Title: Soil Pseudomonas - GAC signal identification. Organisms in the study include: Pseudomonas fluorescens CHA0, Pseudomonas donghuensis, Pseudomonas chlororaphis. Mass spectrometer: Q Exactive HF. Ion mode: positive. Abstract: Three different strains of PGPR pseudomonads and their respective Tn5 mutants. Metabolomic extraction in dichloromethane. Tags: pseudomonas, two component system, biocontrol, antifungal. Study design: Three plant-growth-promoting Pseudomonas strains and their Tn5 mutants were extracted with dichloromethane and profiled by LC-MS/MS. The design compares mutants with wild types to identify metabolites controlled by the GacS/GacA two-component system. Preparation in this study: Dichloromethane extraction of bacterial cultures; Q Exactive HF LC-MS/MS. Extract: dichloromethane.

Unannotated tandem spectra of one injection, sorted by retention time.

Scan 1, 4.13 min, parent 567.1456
idx;MZ;height
1;329.0451;0.63
2;299.0378;0.31
3;279.0987;0.17
4;273.0199;0.17
5;271.0037;0.18
6;269.0257;0.15
7;267.0457;0.44
8;267.0092;0.45
9;259.0032;0.15
10;257.0249;0.17
11;252.9939;0.15
12;243.0096;0.27
13;239.0517;0.51
14;239.0154;0.28
15;200.9993;0.17
16;193.1009;0.87
17;167.0855;0.30
18;165.0696;1.00

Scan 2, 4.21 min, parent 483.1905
idx;MZ;height
1;465.1368;0.04
2;447.1673;0.06
3;429.1577;0.05
4;379.1447;0.04
5;363.1115;0.18
6;295.0728;0.05
7;267.0763;0.58
8;263.0794;0.06
9;251.0797;0.11
10;249.0656;1.00
11;225.0177;0.05
12;223.0495;0.08
13;221.0706;0.05
14;214.2511;0.05
15;169.1985;0.04
16;155.0869;0.06
17;129.0699;0.06
18;117.0484;0.04

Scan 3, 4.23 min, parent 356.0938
idx;MZ;height
1;356.0926;0.03
2;333.0779;0.70
3;315.0673;1.00
4;269.0615;0.03
5;251.0510;0.04
6;235.0420;0.08
7;231.0094;0.04
8;220.9893;0.04
9;217.0300;0.05
10;216.9942;0.04
11;215.0145;0.03
12;203.0146;0.04
13;202.9787;0.04
14;201.0356;0.03
15;199.0204;0.09
16;187.0201;0.11
17;141.0692;0.04
18;131.0853;0.05

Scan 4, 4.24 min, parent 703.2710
idx;MZ;height
1;406.1236;0.14
2;404.1089;0.04
3;358.1029;0.05
4;261.0885;0.03
5;259.0715;0.04
6;225.0657;0.21
7;209.0707;1.00
8;207.0548;0.03
9;196.0630;0.84
10;190.0501;0.05
11;185.0707;0.02
12;181.0758;0.79
13;74.0969;0.25
14;57.0704;0.03

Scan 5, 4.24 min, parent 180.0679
idx;MZ;height
1;180.0679;1.00
2;156.0678;0.11
3;154.0651;0.03
4;153.0572;0.07
5;145.8854;0.02
6;90.0173;0.02

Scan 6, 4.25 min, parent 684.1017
idx;MZ;height
1;446.0276;0.12
2;428.0166;0.55
3;418.0323;0.25
4;400.0218;0.36
5;398.0060;0.49
6;379.9959;0.26
7;370.0110;0.42
8;354.0162;0.12
9;352.0013;0.19
10;328.9847;0.13
11;300.9898;0.11
12;276.9895;0.30
13;227.0756;0.15
14;226.0736;0.29
15;209.0706;0.60
16;208.0627;0.23
17;196.0630;0.78
18;181.0759;1.00

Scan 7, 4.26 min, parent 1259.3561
idx;MZ;height
1;630.1747;0.06
2;629.1776;0.05
3;406.1236;0.19
4;404.1072;0.08
5;358.1041;0.04
6;259.0693;0.07
7;227.0763;0.21
8;226.0732;0.70
9;225.0654;0.23
10;212.0575;0.11
11;209.0704;1.00
12;208.0626;0.36
13;196.0629;0.77
14;190.0495;0.04
15;188.0340;0.08
16;185.0695;0.04
17;184.0629;0.08
18;181.0758;0.68

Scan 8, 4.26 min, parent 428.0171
idx;MZ;height
1;400.0209;0.06
2;398.0077;0.36
3;379.9963;0.38
4;370.0120;0.59
5;354.0160;0.13
6;352.0010;0.38
7;346.9947;0.20
8;331.0025;0.20
9;328.9849;0.19
10;327.9990;0.13
11;319.0008;0.33
12;315.0041;0.06
13;300.9911;0.48
14;282.9817;0.07
15;276.9904;1.00
16;275.0118;0.07
17;258.9801;0.28
18;218.7465;0.20

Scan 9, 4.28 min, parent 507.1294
idx;MZ;height
1;489.1183;1.00
2;474.0925;0.04
3;471.1060;0.05
4;461.1230;0.33
5;447.1057;0.05
6;446.0997;0.26
7;443.1137;0.16
8;433.1275;0.04
9;429.0985;0.02
10;428.0845;0.03
11;415.1187;0.06
12;387.1245;0.06
13;283.1276;0.03
14;267.0760;0.05
15;249.0661;0.11
16;237.0662;0.02
17;235.0506;0.03
18;213.0658;0.29

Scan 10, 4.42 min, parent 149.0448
idx;MZ;height
1;149.0446;0.47
2;121.0380;0.14
3;121.0287;0.56
4;93.0368;0.44
5;91.0580;1.00
6;75.0266;0.17
7;73.0472;0.44
8;65.0394;0.18

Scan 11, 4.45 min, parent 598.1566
idx;MZ;height
1;424.0321;0.02
2;391.7921;0.02
3;375.6784;0.03
4;374.0975;0.29
5;344.0854;0.06
6;328.0898;0.04
7;303.3430;0.02
8;275.0647;0.02
9;269.3363;0.03
10;229.0603;0.29
11;225.0656;1.00
12;207.0556;0.27
13;201.0651;0.07
14;199.0493;0.03
15;188.0333;0.09
16;179.0603;0.03
17;104.8543;0.03

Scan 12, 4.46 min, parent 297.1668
idx;MZ;height
1;297.1667;0.87
2;283.0305;1.00
3;281.0526;0.18
4;279.0754;0.31
5;266.9988;0.30
6;265.0595;0.35
7;218.7855;0.59
8;133.0649;0.96
9;127.0366;0.32
10;112.0764;0.09
11;91.0576;0.25
12;83.9564;0.10
13;73.0472;0.25

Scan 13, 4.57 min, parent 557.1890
idx;MZ;height
1;539.2709;0.04
2;539.1780;1.00
3;521.1677;0.17
4;495.1854;0.04
5;303.3361;0.05
6;287.0415;0.14
7;256.2257;0.03
8;252.9678;0.03
9;86.0967;0.11

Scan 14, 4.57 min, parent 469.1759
idx;MZ;height
1;469.1749;0.25
2;451.1653;0.05
3;267.0737;0.04
4;254.1026;0.06
5;251.0797;0.08
6;250.0728;0.04
7;249.0653;0.06
8;241.0976;0.05
9;240.0891;0.22
10;239.0812;1.00
11;229.0610;0.07
12;225.0644;0.05
13;222.7749;0.05
14;222.7542;0.06
15;211.0484;0.04
16;169.0647;0.08
17;155.0859;0.05
18;141.0694;0.05

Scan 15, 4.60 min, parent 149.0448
idx;MZ;height
1;149.0446;0.53
2;121.0379;0.14
3;121.0287;0.53
4;93.0368;0.47
5;91.0577;1.00
6;75.0266;0.24
7;73.0473;0.37
8;65.0434;0.10
9;65.0392;0.16
10;56.9653;0.14

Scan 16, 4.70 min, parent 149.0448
idx;MZ;height
1;149.0446;0.60
2;121.0284;0.63
3;93.0369;0.52
4;91.0580;1.00
5;75.0267;0.29
6;73.0473;0.41
7;65.0390;0.26

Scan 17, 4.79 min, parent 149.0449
idx;MZ;height
1;149.0447;0.52
2;121.0375;0.12
3;121.0283;0.48
4;93.0368;0.40
5;92.9652;0.10
6;91.0578;1.00
7;75.0267;0.22
8;73.0472;0.30
9;65.0391;0.15

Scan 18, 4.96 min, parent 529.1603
idx;MZ;height
1;524.5685;0.07
2;397.1161;0.10
3;283.0707;0.94
4;265.0602;1.00
5;249.0658;0.09
6;225.0486;0.09
7;133.0646;0.13
8;115.9789;0.05
9;94.9720;0.06

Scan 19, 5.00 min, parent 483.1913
idx;MZ;height
1;465.1755;0.05
2;447.1664;0.06
3;429.1573;0.02
4;419.1719;0.02
5;363.1113;0.07
6;295.0709;0.03
7;267.0760;0.37
8;251.0811;0.14
9;249.0654;0.61
10;241.0603;1.00
11;237.0651;0.03
12;224.0843;0.03
13;223.0865;0.03
14;223.0500;0.62
15;222.0780;0.03
16;197.0940;0.02
17;197.0706;0.02
18;193.0748;0.03

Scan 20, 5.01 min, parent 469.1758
idx;MZ;height
1;469.1731;0.05
2;355.1440;0.06
3;303.3258;0.04
4;293.1208;0.02
5;266.3063;0.02
6;249.0669;0.06
7;239.0812;0.22
8;225.0650;0.10
9;223.1111;0.03
10;223.0863;1.00
11;222.0784;0.06
12;218.7965;0.16
13;207.0555;0.04
14;206.0837;0.05
15;195.0916;0.04
16;161.8088;0.02
17;133.0645;0.19
18;129.0700;0.03

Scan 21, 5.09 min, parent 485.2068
idx;MZ;height
1;467.2004;0.16
2;449.1860;0.25
3;421.1955;0.13
4;395.1383;0.14
5;377.1276;0.08
6;267.0762;0.45
7;251.0816;0.13
8;249.0655;1.00
9;243.0752;0.07
10;241.0606;0.51
11;239.0806;0.13
12;235.0850;0.13
13;225.1266;0.09
14;223.0503;0.25
15;207.1160;0.13
16;207.0916;0.09
17;193.0759;0.13
18;141.0693;0.07

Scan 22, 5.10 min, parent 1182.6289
idx;MZ;height
1;1182.6273;0.23
2;1118.6305;1.00
3;1100.6166;0.04
4;1032.5925;0.06
5;1005.5444;0.19
6;987.5392;0.03
7;922.4812;0.02
8;918.5179;0.03
9;872.5175;0.04
10;847.4507;0.03
11;790.4365;0.03
12;759.4199;0.03
13;736.4172;0.04
14;679.3879;0.02
15;672.3957;0.02
16;566.3070;0.04
17;559.3107;0.07
18;377.2114;0.02

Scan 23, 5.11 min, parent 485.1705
idx;MZ;height
1;467.1995;0.12
2;449.1869;0.16
3;421.1917;0.10
4;395.1390;0.12
5;377.1276;0.07
6;267.0763;0.44
7;251.0806;0.10
8;249.0655;1.00
9;241.0601;0.24
10;239.0811;0.20
11;235.0865;0.07
12;225.1256;0.06
13;223.0504;0.14
14;221.0712;0.07
15;218.7933;0.12
16;207.1161;0.06
17;207.0914;0.06
18;193.0755;0.12

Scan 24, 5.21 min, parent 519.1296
idx;MZ;height
1;501.1214;0.53
2;483.1882;0.04
3;483.1079;1.00
4;468.0835;0.03
5;465.0973;0.09
6;455.1122;0.14
7;439.1193;0.15
8;437.1020;0.07
9;427.1203;0.11
10;411.1232;0.04
11;409.1048;0.03
12;399.1211;0.05
13;371.1273;0.03
14;273.0660;0.03
15;235.0503;0.03
16;225.0613;0.04
17;193.1225;0.03
18;74.0968;0.06

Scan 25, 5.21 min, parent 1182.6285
idx;MZ;height
1;1182.6265;0.25
2;1118.6294;1.00
3;1100.6200;0.03
4;1005.5492;0.23
5;990.4990;0.03
6;987.5313;0.04
7;789.4604;0.06
8;706.3573;0.03
9;702.4402;0.04
10;660.3928;0.02
11;593.2827;0.03
12;589.3569;0.19
13;536.2596;0.04
14;510.2490;0.02
15;461.2346;0.05
16;435.2448;0.02
17;294.9890;0.02
18;207.0730;0.03

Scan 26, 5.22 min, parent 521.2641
idx;MZ;height
1;503.1634;0.10
2;485.1308;0.03
3;441.1553;0.03
4;301.0587;0.03
5;225.0594;0.04
6;185.0250;0.02
7;136.1788;0.02
8;124.1294;0.03
9;109.9431;0.02
10;74.0969;1.00
11;57.0705;0.12
12;52.9378;0.02

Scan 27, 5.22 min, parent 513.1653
idx;MZ;height
1;283.0716;0.25
2;268.0692;0.14
3;267.0772;0.27
4;265.0611;0.23
5;257.0554;0.22
6;249.0651;0.43
7;239.1059;0.15
8;239.0451;0.21
9;221.0948;0.07
10;221.0710;0.07
11;211.0495;0.07
12;197.0958;0.10
13;193.1010;1.00
14;180.0926;0.08
15;179.0852;0.89
16;178.0775;0.30
17;169.1010;0.23
18;155.0850;0.07

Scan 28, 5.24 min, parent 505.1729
idx;MZ;height
1;505.1735;0.12
2;487.1636;1.00
3;469.1513;0.64
4;443.1633;0.03
5;329.1589;0.03
6;275.8204;0.03
7;264.0464;0.03
8;263.0414;0.04
9;258.7960;0.03
10;246.0393;0.04
11;225.0599;0.06
12;131.0486;0.03
13;128.0697;0.03
14;58.9399;0.03

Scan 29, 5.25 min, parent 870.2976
idx;MZ;height
1;467.1963;0.34
2;449.1850;0.33
3;431.1752;0.20
4;404.1077;0.33
5;365.1269;0.05
6;347.1162;0.13
7;259.0705;0.17
8;251.0812;1.00
9;233.0706;0.08
10;229.0606;0.10
11;222.0789;0.12
12;218.8073;0.30
13;213.0645;0.05
14;207.0912;0.26
15;188.0343;0.41
16;132.8505;0.05
17;100.0397;0.07
18;97.0237;0.05

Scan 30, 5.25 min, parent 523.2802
idx;MZ;height
1;505.1729;0.12
2;487.1618;0.06
3;461.1854;0.07
4;443.1741;0.15
5;206.0450;0.03
6;188.0345;0.03
7;74.0969;1.00
8;57.0705;0.10

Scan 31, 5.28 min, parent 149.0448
idx;MZ;height
1;149.0443;0.49
2;121.0285;0.76
3;114.9933;0.15
4;93.0368;0.43
5;91.0578;1.00
6;75.0266;0.39
7;73.0472;0.50
8;72.9952;0.14
9;71.9136;0.14
10;65.0392;0.21

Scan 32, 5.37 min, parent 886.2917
idx;MZ;height
1;447.1697;0.24
2;404.1083;1.00
3;374.0991;0.14
4;363.1122;0.23
5;358.1017;0.09
6;356.0856;0.11
7;267.0760;0.53
8;259.0707;0.48
9;251.0809;0.08
10;249.0654;0.67
11;231.0760;0.09
12;229.0604;0.39
13;201.0649;0.08
14;188.0341;0.93
15;178.0493;0.10
16;146.0446;0.09
17;125.0706;0.08
18;100.0393;0.10

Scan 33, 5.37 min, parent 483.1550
idx;MZ;height
1;465.1844;0.16
2;447.1766;0.13
3;429.1200;0.23
4;419.1782;0.07
5;363.1121;0.09
6;358.1089;0.10
7;355.1228;0.11
8;335.1174;0.08
9;295.1079;0.11
10;295.0708;0.13
11;277.0962;0.20
12;267.0759;0.44
13;249.0655;1.00
14;241.0604;0.42
15;235.0498;0.23
16;223.0499;0.22
17;221.0704;0.07
18;193.0766;0.09

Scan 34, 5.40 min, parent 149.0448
idx;MZ;height
1;149.0446;0.50
2;121.0284;0.68
3;97.0799;0.13
4;93.0370;0.61
5;91.0579;1.00
6;75.0265;0.37
7;73.0472;0.44
8;65.0391;0.25

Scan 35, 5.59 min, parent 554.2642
idx;MZ;height
1;536.2240;0.06
2;518.2158;0.11
3;463.1638;0.07
4;445.1550;0.11
5;435.1701;0.20
6;417.1592;0.27
7;338.1206;0.07
8;337.1169;0.06
9;320.1118;0.06
10;319.1078;0.05
11;303.3280;0.04
12;269.0916;0.06
13;267.0762;0.57
14;251.0816;0.09
15;249.0657;1.00
16;167.0855;0.08
17;155.0855;0.08
18;74.0970;0.24

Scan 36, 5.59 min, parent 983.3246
idx;MZ;height
1;503.2430;0.02
2;503.1571;0.47
3;485.1465;1.00
4;467.1361;0.45

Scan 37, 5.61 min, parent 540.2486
idx;MZ;height
1;449.1493;0.10
2;431.1378;0.06
3;413.1275;0.16
4;398.1020;0.05
5;385.1328;0.07
6;379.1088;0.06
7;363.1106;0.08
8;357.1374;0.07
9;340.3194;0.07
10;303.3320;0.05
11;283.2613;0.06
12;267.0760;0.45
13;249.0656;1.00
14;181.0645;0.04
15;102.0915;0.05
16;86.0968;0.04
17;74.0969;0.49
18;57.0704;0.06

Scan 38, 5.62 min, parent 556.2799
idx;MZ;height
1;538.2413;0.04
2;520.2304;0.14
3;492.2369;0.05
4;483.1912;0.05
5;465.1802;0.08
6;447.1700;0.25
7;429.1598;0.08
8;381.1239;0.05
9;363.1121;0.25
10;269.0919;0.07
11;267.0760;0.60
12;263.0809;0.03
13;251.0814;0.12
14;249.0655;1.00
15;223.0861;0.03
16;199.1109;0.03
17;197.0959;0.06
18;74.0969;0.27

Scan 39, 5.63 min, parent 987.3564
idx;MZ;height
1;905.8779;0.02
2;631.1125;0.02
3;525.1584;0.03
4;507.1836;0.04
5;505.1731;0.49
6;503.1551;0.03
7;489.1765;0.06
8;487.1624;1.00
9;485.1441;0.11
10;469.1525;0.42
11;467.1347;0.06
12;443.1724;0.15
13;303.3408;0.02
14;218.8916;0.12

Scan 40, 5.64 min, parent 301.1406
idx;MZ;height
1;301.1402;1.00
2;229.9129;0.06
3;165.9780;0.17
4;159.0126;0.05
5;115.8607;0.05

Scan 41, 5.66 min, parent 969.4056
idx;MZ;height
1;485.2018;0.21
2;467.1967;0.84
3;449.1853;1.00
4;439.1985;0.08
5;431.1723;0.10
6;423.2042;0.23
7;421.1907;0.74
8;317.0904;0.09
9;303.0744;0.20
10;291.0748;0.13
11;277.0949;0.09
12;267.0764;0.33
13;250.0690;0.07
14;249.0651;0.55
15;222.2271;0.11
16;159.1161;0.11
17;145.1008;0.06
18;117.0697;0.06

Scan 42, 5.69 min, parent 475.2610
idx;MZ;height
1;475.2591;1.00
2;471.8909;0.05
3;458.2541;0.21
4;457.2461;0.24
5;457.1430;0.64
6;442.3184;0.05
7;405.1815;0.06
8;404.1691;0.17
9;401.1840;0.18
10;400.1764;0.05
11;391.1640;0.06
12;387.1677;0.06
13;333.0853;0.09
14;329.0917;0.08
15;304.9181;0.05
16;224.1030;0.11
17;213.0647;0.10
18;107.0603;0.10

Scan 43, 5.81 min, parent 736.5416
idx;MZ;height
1;607.3900;0.03
2;551.3282;0.06
3;495.2658;0.10
4;439.2017;0.07
5;383.1395;0.06
6;327.0770;0.02
7;74.0969;1.00
8;57.0705;0.14

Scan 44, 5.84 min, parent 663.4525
idx;MZ;height
1;607.3921;0.07
2;551.3286;0.36
3;495.3492;0.03
4;495.2650;1.00
5;495.1815;0.03
6;439.2028;0.66
7;439.1337;0.03
8;383.1403;0.48
9;327.0778;0.45
10;303.3177;0.02
11;251.0481;0.02
12;147.1171;0.02
13;57.0705;0.24
14;55.0281;0.04

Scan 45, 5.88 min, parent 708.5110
idx;MZ;height
1;663.4513;0.06
2;607.3900;0.31
3;551.3279;0.53
4;495.3508;0.03
5;495.2653;1.00
6;439.2029;0.60
7;383.1401;0.40
8;327.0775;0.20
9;57.0705;0.17
10;55.0284;0.03

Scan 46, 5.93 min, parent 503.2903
idx;MZ;height
1;503.2899;1.00
2;486.2848;0.27
3;485.2777;0.30
4;485.1464;0.11
5;467.1350;0.10
6;419.1958;0.09
7;404.1731;0.25
8;401.1852;0.24
9;400.1754;0.10
10;333.0861;0.09
11;329.0911;0.14
12;303.3083;0.09
13;214.0734;0.11
14;213.0650;0.17
15;212.0588;0.19
16;211.0506;0.36
17;183.0546;0.12
18;57.0704;0.10

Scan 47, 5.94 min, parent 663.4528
idx;MZ;height
1;607.3911;0.07
2;551.3278;0.35
3;495.2652;1.00
4;439.2028;0.71
5;383.1401;0.54
6;327.0777;0.45
7;251.0473;0.04
8;147.1169;0.03
9;57.0705;0.30
10;55.0280;0.03

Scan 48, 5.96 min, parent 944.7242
idx;MZ;height
1;663.4530;0.05
2;607.3903;0.26
3;551.3276;0.52
4;495.2650;1.00
5;439.2026;0.61
6;383.1401;0.41
7;327.0776;0.22

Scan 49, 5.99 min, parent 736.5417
idx;MZ;height
1;607.3906;0.03
2;551.3278;0.05
3;495.2649;0.10
4;439.2026;0.07
5;383.1400;0.04
6;327.0775;0.02
7;74.0969;1.00
8;57.0705;0.14

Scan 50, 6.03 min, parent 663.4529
idx;MZ;height
1;607.3909;0.08
2;551.3279;0.38
3;495.2652;1.00
4;439.2029;0.64
5;383.1402;0.52
6;327.0777;0.45
7;251.0466;0.04
8;147.1168;0.03
9;57.0705;0.26
10;55.0281;0.04

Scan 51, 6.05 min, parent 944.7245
idx;MZ;height
1;663.4424;0.06
2;607.3898;0.30
3;551.3276;0.57
4;551.2381;0.04
5;495.3496;0.02
6;495.2653;1.00
7;439.2023;0.59
8;383.1402;0.40
9;327.0778;0.27
10;303.3345;0.03

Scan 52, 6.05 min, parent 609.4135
idx;MZ;height
1;609.4075;1.00
2;553.3268;0.03
3;497.2720;0.22
4;496.2720;0.11
5;479.3133;0.06
6;441.2097;0.11
7;440.2058;0.08
8;385.1483;0.04
9;384.1436;0.09
10;383.2184;0.03
11;363.1698;0.06
12;329.0861;0.04
13;328.0823;0.08
14;327.0777;0.06
15;283.2635;0.07
16;221.0250;0.04
17;57.0705;0.08

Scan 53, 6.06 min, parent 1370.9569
idx;MZ;height
1;663.4528;0.34
2;607.3901;0.52
3;551.3280;0.54
4;495.2653;1.00
5;439.2028;0.50
6;383.1401;0.27
7;327.0777;0.11
8;218.8270;0.06

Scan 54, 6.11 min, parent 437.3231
idx;MZ;height
1;437.3232;1.00
2;303.3172;0.07
3;249.0650;0.05
4;124.8374;0.03
5;120.8880;0.03
6;95.0850;0.03
7;83.9220;0.03
8;70.9896;0.03

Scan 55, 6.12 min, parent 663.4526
idx;MZ;height
1;607.3905;0.07
2;551.3277;0.34
3;495.2650;1.00
4;439.2026;0.71
5;383.1400;0.58
6;327.0775;0.49
7;307.1086;0.02
8;251.0463;0.04
9;147.1167;0.02
10;57.0705;0.29
11;55.0281;0.04

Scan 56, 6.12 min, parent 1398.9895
idx;MZ;height
1;834.3137;0.03
2;778.6110;0.03
3;664.4544;0.27
4;663.4539;0.28
5;608.3940;0.40
6;607.3897;0.46
7;552.3321;0.32
8;551.3265;0.50
9;496.2693;0.54
10;495.2655;1.00
11;440.2061;0.25
12;439.2027;0.63
13;384.1423;0.10
14;383.1412;0.34
15;328.0804;0.05
16;327.0779;0.13
17;303.3487;0.03

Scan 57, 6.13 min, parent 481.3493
idx;MZ;height
1;481.3489;1.00
2;445.1519;0.04
3;435.1725;0.04
4;417.1588;0.12
5;303.3202;0.06
6;267.0757;0.39
7;251.0815;0.07
8;249.0655;0.58
9;221.0712;0.04
10;193.0775;0.04
11;167.0856;0.05
12;155.0857;0.06
13;116.9924;0.03

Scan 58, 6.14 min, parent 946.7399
idx;MZ;height
1;663.4502;0.06
2;607.3903;0.31
3;551.4245;0.02
4;551.3273;0.56
5;496.2653;0.02
6;495.2651;1.00
7;495.1796;0.03
8;439.2025;0.54
9;383.1401;0.40
10;327.0777;0.20

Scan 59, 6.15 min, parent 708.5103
idx;MZ;height
1;663.4528;0.07
2;607.3901;0.32
3;551.3274;0.55
4;495.2648;1.00
5;439.2023;0.63
6;383.1398;0.43
7;327.0774;0.23
8;57.0705;0.16
9;55.0277;0.03

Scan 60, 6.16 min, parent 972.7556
idx;MZ;height
1;663.4510;0.06
2;607.3904;0.28
3;551.3275;0.53
4;495.2650;1.00
5;439.2025;0.62
6;383.1400;0.43
7;327.0776;0.23
